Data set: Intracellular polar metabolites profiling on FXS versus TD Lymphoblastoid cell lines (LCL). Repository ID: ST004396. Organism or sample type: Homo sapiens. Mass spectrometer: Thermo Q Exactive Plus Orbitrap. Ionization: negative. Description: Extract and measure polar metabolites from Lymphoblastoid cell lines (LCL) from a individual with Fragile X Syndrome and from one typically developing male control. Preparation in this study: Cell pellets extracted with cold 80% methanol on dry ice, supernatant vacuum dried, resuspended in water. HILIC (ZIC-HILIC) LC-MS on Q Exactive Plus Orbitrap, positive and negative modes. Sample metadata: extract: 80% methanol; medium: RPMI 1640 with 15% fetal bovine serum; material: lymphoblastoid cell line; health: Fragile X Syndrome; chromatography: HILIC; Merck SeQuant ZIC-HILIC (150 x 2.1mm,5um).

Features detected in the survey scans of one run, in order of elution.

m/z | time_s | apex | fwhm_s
242.105 | 845 | 3.8e4 | 6
213.078 | 845 | 3.8e4 | 13
89.013 | 845 | 3.8e4 | 18
172.051 | 845 | 3.8e4 | 6
195.102 | 845 | 3.7e4 | 7
73.028 | 846 | 3.3e5 | 18
100.984 | 846 | 3.0e5 | 322
91.039 | 846 | 2.8e5 | 53
129.055 | 846 | 2.3e5 | 48
99.019 | 846 | 2.2e5 | 37
87.007 | 846 | 1.7e5 | 88
138.030 | 846 | 1.1e5 | 19
72.992 | 846 | 5.1e4 | 26
149.035 | 846 | 4.1e4 | 16
108.044 | 846 | 3.8e4 | 98
98.023 | 848 | 3.7e5 | 16
115.039 | 848 | 2.9e5 | 16
75.007 | 848 | 2.3e5 | 34
138.066 | 848 | 1.4e5 | 12
140.045 | 848 | 1.2e5 | 9
229.084 | 848 | 4.7e4 | 8
230.105 | 848 | 4.0e4 | 15
226.073 | 848 | 3.7e4 | 6
73.028 | 852 | 3.2e5 | 7
115.039 | 852 | 3.1e5 | 9
78.958 | 852 | 2.1e5 | 12
131.035 | 852 | 2.0e5 | 6
157.116 | 852 | 4.7e4 | 18
125.096 | 852 | 4.1e4 | 150
133.013 | 853 | 3.9e4 | 18
91.029 | 856 | 2.2e5 | 6
138.066 | 856 | 6.5e4 | 7
174.078 | 858 | 3.8e4 | 7
78.958 | 861 | 2.0e5 | 12
71.012 | 862 | 1.6e5 | 12
76.003 | 862 | 4.8e4 | 7
146.965 | 864 | 2.8e5 | 29
91.029 | 868 | 2.3e5 | 6
122.028 | 868 | 3.9e4 | 12
80.964 | 869 | 2.0e5 | 34
188.057 | 869 | 7.5e4 | 9
158.046 | 869 | 6.1e4 | 9
210.078 | 869 | 5.7e4 | 13
134.071 | 869 | 4.8e4 | 23
151.039 | 869 | 4.8e4 | 39
200.094 | 869 | 4.7e4 | 9
161.082 | 869 | 4.6e4 | 20
174.078 | 869 | 4.2e4 | 9
183.067 | 869 | 4.1e4 | 18
158.035 | 869 | 3.9e4 | 6
212.094 | 869 | 3.7e4 | 9
115.039 | 871 | 3.2e5 | 12
131.035 | 871 | 2.8e5 | 12
90.970 | 871 | 2.6e5 | 26
136.051 | 871 | 2.5e5 | 15
202.073 | 871 | 1.1e5 | 20
201.077 | 871 | 6.7e4 | 20
116.024 | 871 | 5.9e4 | 19
176.046 | 871 | 5.6e4 | 9
108.038 | 871 | 5.5e4 | 20
135.030 | 871 | 5.0e4 | 12
193.072 | 871 | 4.9e4 | 19
137.046 | 871 | 4.6e4 | 7
147.030 | 871 | 4.6e4 | 12
122.019 | 871 | 4.4e4 | 15
117.020 | 871 | 4.2e4 | 7
162.030 | 871 | 4.2e4 | 19
199.062 | 871 | 3.8e4 | 7
151.061 | 871 | 3.7e4 | 23
73.028 | 872 | 3.3e5 | 47
87.044 | 872 | 2.4e5 | 202
78.958 | 872 | 2.0e5 | 18
108.055 | 872 | 5.9e4 | 28
160.062 | 872 | 5.5e4 | 9
174.066 | 872 | 5.0e4 | 12
200.057 | 872 | 4.0e4 | 10
203.093 | 872 | 4.0e4 | 7
165.077 | 872 | 3.9e4 | 20
135.019 | 872 | 3.9e4 | 18
159.030 | 872 | 3.8e4 | 16
122.028 | 877 | 4.4e4 | 9
122.020 | 877 | 4.1e4 | 6
94.992 | 878 | 3.2e5 | 16
115.039 | 878 | 3.2e5 | 7
129.055 | 878 | 2.6e5 | 34
91.029 | 878 | 2.4e5 | 4
213.089 | 878 | 4.3e4 | 6
178.061 | 878 | 4.1e4 | 6
157.115 | 880 | 4.3e4 | 9
174.078 | 880 | 4.0e4 | 6
105.988 | 881 | 2.4e5 | 47
148.061 | 883 | 4.1e4 | 88
101.023 | 884 | 1.8e5 | 35
183.138 | 884 | 3.7e4 | 76
136.050 | 885 | 3.8e5 | 6
91.029 | 885 | 3.0e5 | 6
165.040 | 885 | 5.0e4 | 35
164.082 | 885 | 4.8e4 | 6
153.030 | 885 | 4.6e4 | 12
216.853 | 887 | 8.9e4 | 133
